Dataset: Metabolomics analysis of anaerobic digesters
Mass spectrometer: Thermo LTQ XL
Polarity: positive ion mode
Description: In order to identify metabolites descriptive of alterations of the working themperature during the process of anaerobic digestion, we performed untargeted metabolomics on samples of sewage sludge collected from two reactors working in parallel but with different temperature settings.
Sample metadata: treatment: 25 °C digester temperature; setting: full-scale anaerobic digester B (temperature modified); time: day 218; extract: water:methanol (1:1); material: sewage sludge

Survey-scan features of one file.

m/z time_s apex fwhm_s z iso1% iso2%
256.951 833 1.0e4 26 - - -
185.021 833 9.3e3 12 - - -
80.948 834 7.4e3 12 - - -
123.091 835 3.1e5 13 - - -
120.966 835 2.6e5 19 - - -
90.525 835 8.9e3 19 - - -
212.086 836 1.1e4 15 - - -
159.999 836 1.1e4 12 - - -
339.971 836 9.7e3 9 - - -
200.996 836 8.7e3 11 - - -
98.975 837 3.4e4 10 - - -
146.094 837 2.7e4 13 - - -
242.003 837 9.0e3 16 - - -
197.955 838 1.1e4 10 - - -
193.143 838 8.4e3 27 - - -
101.071 839 4.0e4 13 - - -
239.106 840 1.6e4 44 - - -
164.106 841 8.0e4 4 - - -
286.107 841 2.0e4 10 - - -
325.073 841 2.6e4 5 - - -
309.099 841 2.4e4 16 - - -
200.018 842 2.9e4 11 - - -
165.109 843 2.4e5 19 - - -
288.117 843 1.1e4 27 - - -
207.159 843 9.1e3 10 - - -
212.086 844 1.2e4 22 - - -
143.994 844 1.0e4 28 - - -
449.217 845 1.2e4 12 - - -
256.953 845 1.1e4 5 - - -
508.331 845 1.1e4 18 - - -
200.010 845 9.1e3 12 - - -
164.119 846 1.5e4 27 - - -
268.103 848 1.4e4 37 - - -
420.280 848 1.3e4 7 - - -
197.960 848 1.0e4 12 - - -
268.097 849 2.5e4 12 - - -
118.086 849 1.7e4 5 - - -
158.987 849 1.2e4 10 - - -
139.989 849 1.1e4 28 - - -
567.328 849 1.1e4 29 - - -
117.113 849 1.2e4 6 - - -
257.967 850 1.1e4 24 - - -
222.026 850 7.4e3 8 - - -
98.975 851 3.5e4 22 - - -
164.104 851 2.7e4 21 - - -
191.022 851 1.1e4 14 - - -
217.104 852 1.2e4 22 - - -
301.983 852 1.1e4 6 - - -
200.018 853 3.2e4 12 - - -
325.073 853 2.4e4 18 - - -
77.071 853 2.2e4 44 - - -
131.162 853 1.1e4 23 - - -
261.130 853 1.0e4 32 - - -
256.945 853 9.6e3 7 - - -
158.985 854 1.9e4 22 - - -
96.921 854 1.8e4 7 - - -
261.047 854 9.3e3 7 - - -
375.251 854 8.6e3 12 - - -
123.091 855 3.4e5 7 - - -
256.953 855 1.4e4 4 - - -
124.086 855 1.3e4 75 - - -
201.020 855 1.3e4 14 - - -
180.987 855 1.2e4 32 - - -
165.109 856 2.5e5 4 - - -
184.045 856 8.3e4 4 - - -
81.988 856 4.9e4 25 - - -
81.520 857 2.0e4 22 - - -
186.043 857 1.5e4 22 - - -
153.090 857 8.7e3 9 - - -
114.091 857 1.5e4 39 - - -
185.059 857 1.0e4 11 - - -
158.996 858 4.2e5 4 - - -
184.045 858 1.7e5 12 - - -
164.079 858 1.7e4 20 - - -
177.007 858 1.3e4 18 - - -
192.052 858 1.1e4 12 - - -
139.999 858 8.8e3 12 - - -
167.048 858 8.8e3 7 - - -
98.000 858 8.7e3 10 - - -
122.964 858 8.2e3 13 - - -
175.118 859 5.3e4 20 - - -
455.346 859 1.5e4 8 - - -
183.061 860 7.1e4 20 1 14 -
164.106 860 7.1e4 7 - - -
200.019 860 4.2e4 15 - - -
202.056 860 3.9e4 13 - - -
282.013 860 3.5e4 22 - - -
301.008 860 2.8e4 21 - - -
82.026 860 1.8e4 30 - - -
65.019 860 1.4e4 12 - - -
300.024 860 1.3e4 10 - - -
286.106 860 1.3e4 10 - - -
200.063 860 9.2e3 16 - - -
262.042 860 8.8e3 11 - - -
201.072 861 1.9e4 14 - - -
218.974 861 9.0e3 6 - - -
186.995 861 9.0e3 11 - - -
246.181 862 1.2e4 21 - - -
166.116 862 1.0e4 13 - - -
199.982 862 9.7e3 13 - - -
165.050 863 6.4e4 16 - - -
118.086 863 2.8e4 12 - - -
146.093 863 2.8e4 6 - - -
185.046 863 2.4e4 14 - - -
124.024 863 1.8e4 13 - - -
164.140 863 1.5e4 28 - - -
256.948 863 1.1e4 18 - - -
165.000 863 1.1e4 11 - - -
217.104 863 1.0e4 12 - - -
185.021 863 9.3e3 9 - - -
198.951 864 1.6e4 9 - - -
326.068 864 1.6e4 20 - - -
114.091 864 1.5e4 25 - - -
164.080 864 1.5e4 18 - - -
60.057 864 8.0e3 12 - - -
193.143 864 7.7e3 14 - - -
59.054 864 7.5e3 12 - - -
98.975 865 2.5e4 5 - - -
90.525 865 1.6e4 5 - - -
117.113 865 1.4e4 16 - - -
567.328 865 1.3e4 10 - - -
146.980 865 1.2e4 38 - - -
181.981 865 1.2e4 13 - - -
197.960 865 1.1e4 14 - - -
360.958 865 1.0e4 4 - - -
165.109 865 2.1e5 14 - - -
322.990 865 2.0e4 17 - - -
309.098 865 1.8e4 9 - - -
286.119 866 3.0e4 4 - - -
240.986 866 1.1e4 12 - - -
164.124 867 9.0e3 6 - - -
199.180 868 1.1e4 28 - - -
325.073 869 1.7e4 21 - - -
167.048 869 8.4e3 8 - - -
287.116 870 7.4e4 6 - - -
256.939 870 1.3e4 18 - - -
165.115 870 1.2e4 7 - - -
164.103 871 2.3e4 8 - - -
300.023 871 7.9e3 7 - - -
98.975 872 3.8e4 5 - - -
105.042 872 3.4e4 9 - - -
455.348 872 1.3e4 9 - - -
306.263 872 1.0e4 12 - - -
310.091 872 9.7e3 8 - - -
158.012 873 3.1e5 5 1 3 -
223.010 873 1.3e4 23 - - -
274.274 873 1.2e4 45 - - -
158.988 873 1.1e4 9 - - -
59.073 873 8.8e3 21 - - -
200.013 873 1.7e4 12 - - -
139.989 873 1.3e4 20 - - -
72.879 873 7.5e3 20 - - -
200.996 874 8.7e3 9 - - -
218.974 874 8.7e3 12 - - -
203.040 874 8.5e3 20 - - -
200.018 875 5.0e4 11 - - -
144.982 875 2.0e4 19 - - -
256.951 875 1.3e4 12 - - -
131.162 875 9.5e3 16 - - -
391.224 875 7.7e3 7 - - -
98.975 876 6.4e4 4 - - -
164.114 876 6.3e4 5 - - -
268.103 877 1.1e4 16 - - -
260.044 878 1.8e5 70 - - -
222.005 878 1.1e5 77 - - -
241.049 878 6.6e4 48 - - -
316.001 878 6.1e4 50 - - -
200.042 878 2.4e4 30 - - -
102.033 878 2.3e4 6 - - -
200.010 878 1.4e4 15 - - -
286.119 878 1.2e4 4 - - -
200.007 878 1.2e4 12 - - -
398.988 878 1.1e4 18 - - -
243.287 878 8.9e3 29 - - -
356.472 879 1.8e4 12 - - -
218.029 879 7.9e3 7 - - -
287.116 880 7.4e4 31 - - -
414.953 880 6.5e4 50 1 16 -
317.989 880 2.8e4 28 - - -
90.525 880 2.3e4 12 - - -
202.019 880 2.1e4 46 - - -
165.965 880 1.1e4 8 - - -
221.022 880 9.4e3 13 - - -
321.130 880 7.9e3 12 - - -
199.039 881 4.2e5 86 - - -
158.012 881 3.8e5 8 - - -
165.109 881 2.5e5 11 - - -
377.007 881 4.0e4 54 - - -
298.994 881 2.6e4 29 - - -
191.022 881 1.8e4 14 - - -
355.944 881 9.6e3 16 - - -
273.946 881 7.4e3 5 - - -
200.027 881 6.0e4 18 - - -
474.974 881 3.1e4 28 - - -
141.005 881 2.6e4 17 - - -
158.986 881 2.0e4 21 - - -
307.488 881 1.8e4 12 - - -
185.021 881 1.5e4 28 - - -
256.956 881 1.5e4 13 - - -
301.984 881 1.4e4 64 - - -
219.013 881 1.3e4 7 - - -
420.971 881 1.3e4 40 - - -
286.122 881 1.1e4 12 - - -
201.026 882 2.5e5 77 - - -
262.042 882 1.1e4 13 - - -
464.306 882 1.0e4 28 - - -
59.073 882 8.8e3 8 - - -
411.321 882 8.2e3 10 - - -
172.908 882 8.0e3 12 - - -
204.015 883 6.7e4 81 - - -
200.105 883 1.7e4 75 - - -
480.280 883 1.1e4 6 - - -
158.984 884 2.7e4 12 - - -
256.952 884 1.9e4 15 - - -
201.020 884 1.2e4 47 - - -
303.068 884 1.0e4 21 - - -
165.109 885 2.5e5 8 - - -
202.027 885 2.3e4 56 - - -
339.971 885 1.7e4 43 - - -
177.006 885 1.6e4 23 - - -
507.328 885 1.4e4 17 - - -
146.099 885 1.1e4 17 - - -
473.990 885 1.1e4 9 - - -
158.012 886 3.9e5 5 - - -
123.091 886 3.4e5 4 - - -
164.171 886 2.3e4 93 - - -
200.030 886 2.2e4 22 - - -
102.033 886 1.4e4 24 - - -
375.250 886 1.2e4 7 - - -
256.964 887 2.3e5 50 - - -
104.107 887 2.0e4 21 - - -
164.124 887 1.1e4 7 - - -
316.985 888 3.8e5 58 - - -
166.106 888 1.6e5 163 - - -
220.021 888 4.3e4 63 - - -
182.031 888 3.5e4 51 - - -
277.477 888 2.8e4 11 - - -
60.063 888 2.6e4 16 - - -
307.488 888 1.8e4 20 - - -
297.991 889 3.7e5 57 - - -
208.557 889 2.1e4 12 - - -
200.014 889 2.0e4 13 - - -
223.010 889 1.4e4 16 - - -
246.155 889 1.2e4 14 - - -
279.038 889 9.1e3 7 - - -
147.112 889 4.5e4 20 - - -
59.059 889 2.4e4 6 - - -
183.047 889 2.4e4 46 2 29 -
268.096 889 2.1e4 5 - - -
200.031 889 2.0e4 25 - - -
288.117 889 1.3e4 10 - - -
131.162 889 1.2e4 10 - - -
200.004 889 1.1e4 13 - - -
207.488 889 9.9e3 8 - - -
305.157 889 8.8e3 8 - - -
98.965 889 7.7e3 21 - - -
107.031 890 1.5e4 32 - - -
222.026 890 1.4e4 29 - - -
194.546 890 8.9e3 10 - - -
217.049 891 5.4e4 63 - - -
164.103 891 3.4e4 15 - - -
118.086 891 2.0e4 6 - - -
572.942 891 1.8e4 12 - - -
166.114 891 1.8e4 18 - - -
228.493 891 1.2e4 21 - - -
208.013 891 8.3e3 10 - - -
185.046 891 7.7e3 8 - - -
358.012 892 3.2e4 22 - - -
81.520 892 2.0e4 19 - - -
164.119 892 1.9e4 8 - - -
143.994 892 1.6e4 28 - - -
153.090 892 1.4e4 30 - - -
204.141 892 1.3e4 25 - - -
146.980 892 1.3e4 7 - - -
162.989 892 1.2e4 23 - - -
200.027 893 5.1e4 21 - - -
200.042 893 1.9e4 20 - - -
164.106 894 7.4e4 9 - - -
256.947 894 2.4e4 7 - - -
257.967 894 1.7e4 43 - - -
164.101 894 1.7e4 17 - - -
414.321 894 1.6e4 37 - - -
256.955 894 1.6e4 6 - - -
167.964 894 1.4e4 4 - - -
117.113 894 1.3e4 4 - - -
112.895 894 1.3e4 14 - - -
165.013 894 1.2e4 28 - - -
218.996 895 3.1e4 39 - - -
123.091 896 3.6e5 11 - - -
165.109 896 2.7e5 10 - - -
98.975 896 4.1e4 16 - - -
218.974 896 9.3e3 9 - - -
158.012 897 3.5e5 17 - - -
268.097 897 2.5e4 6 - - -
260.957 897 1.7e4 18 - - -
286.119 899 1.8e4 5 - - -
256.951 899 1.4e4 13 - - -
98.000 899 9.9e3 22 - - -
241.528 900 2.3e4 32 - - -
159.015 900 1.4e4 8 - - -
242.003 900 1.2e4 6 - - -
173.078 900 8.2e3 8 - - -
232.929 900 8.1e3 10 - - -
200.018 901 5.6e4 20 - - -
325.073 901 1.4e4 15 - - -
391.225 901 1.2e4 11 - - -
168.122 901 1.1e4 18 - - -
100.112 901 7.4e3 12 - - -
104.992 902 6.3e4 34 - - -
219.037 902 3.3e4 55 - - -
240.015 902 3.1e4 38 - - -
139.987 902 1.2e4 35 - - -
158.002 902 1.2e4 18 - - -
199.982 902 1.1e4 21 - - -
157.999 902 9.7e3 4 - - -
398.989 902 9.6e3 12 - - -
199.180 902 9.6e3 12 - - -
358.368 902 8.6e3 8 - - -
237.979 903 3.5e4 83 - - -
320.978 903 1.9e4 16 - - -
261.047 903 1.8e4 8 - - -
60.057 903 1.3e4 8 - - -
181.981 903 1.2e4 17 - - -
98.965 903 1.1e4 19 - - -
193.143 903 1.1e4 19 - - -
194.546 903 1.0e4 8 - - -
72.879 903 9.5e3 5 - - -
479.276 904 3.3e4 52 1 25 -
124.095 904 1.2e4 5 - - -
567.328 904 1.2e4 25 - - -
200.945 904 7.9e3 6 - - -
287.116 905 7.2e4 21 - - -
165.115 905 1.2e4 23 - - -
452.918 905 8.2e3 10 - - -
354.941 905 9.4e4 96 - - -
200.042 905 2.6e4 10 - - -
164.080 905 1.7e4 32 - - -
112.895 905 1.4e4 8 - - -
185.021 905 1.3e4 26 - - -
197.960 905 1.3e4 36 - - -
464.306 905 1.2e4 13 - - -
122.964 905 1.0e4 20 - - -
256.973 906 1.0e5 106 - - -
164.106 906 5.2e4 6 - - -
77.071 906 2.3e4 32 - - -
146.099 906 1.0e4 8 - - -
217.104 906 9.1e3 18 - - -
117.113 907 1.6e4 8 - - -
200.063 907 1.3e4 17 - - -
150.094 907 1.2e4 43 - - -
306.263 907 8.9e3 12 - - -
158.989 907 8.8e3 8 - - -
104.107 908 2.2e4 13 - - -
117.113 908 1.9e4 25 - - -
259.060 908 1.4e4 31 - - -
242.003 908 9.1e3 8 - - -
164.116 909 3.0e4 18 - - -
114.091 909 1.8e4 31 - - -
157.997 909 1.1e4 18 - - -
232.929 909 7.6e3 13 - - -
200.019 910 5.2e4 11 - - -
159.015 910 1.5e4 7 - - -
168.123 910 9.4e3 9 - - -
105.042 911 3.3e4 27 - - -
82.026 911 1.4e4 31 - - -
420.970 911 1.1e4 14 - - -
166.112 911 8.4e3 8 - - -
167.964 911 7.8e3 8 - - -
255.989 912 2.8e4 23 - - -
158.985 912 1.8e4 29 - - -
180.987 912 1.3e4 7 - - -
523.301 912 2.7e4 12 - - -
355.945 912 1.0e4 11 - - -
256.951 913 2.2e4 7 - - -
138.938 913 2.1e4 31 - - -
218.974 913 9.6e3 10 - - -
309.098 913 9.4e3 7 - - -
286.119 914 2.2e4 9 - - -
146.980 914 1.2e4 12 - - -
325.073 915 1.2e4 9 - - -
167.110 915 8.0e3 15 - - -
165.109 916 2.4e5 28 - - -
146.093 916 3.1e4 5 - - -
218.149 916 1.3e4 20 - - -
200.028 917 3.2e4 15 - - -
218.997 917 1.7e4 4 - - -
307.488 917 1.5e4 19 - - -
196.954 917 8.9e3 8 - - -
370.295 918 1.5e4 78 - - -
164.119 918 1.4e4 14 - - -
309.098 918 1.0e4 13 - - -
202.969 918 7.6e3 12 - - -
104.992 919 4.8e4 9 - - -
197.955 919 1.7e4 10 - - -
288.117 919 1.2e4 22 - - -
157.997 919 9.0e3 13 - - -
166.113 920 1.3e4 28 - - -
262.042 920 1.1e4 11 - - -
218.036 920 9.6e3 9 - - -
140.004 920 8.1e3 8 - - -
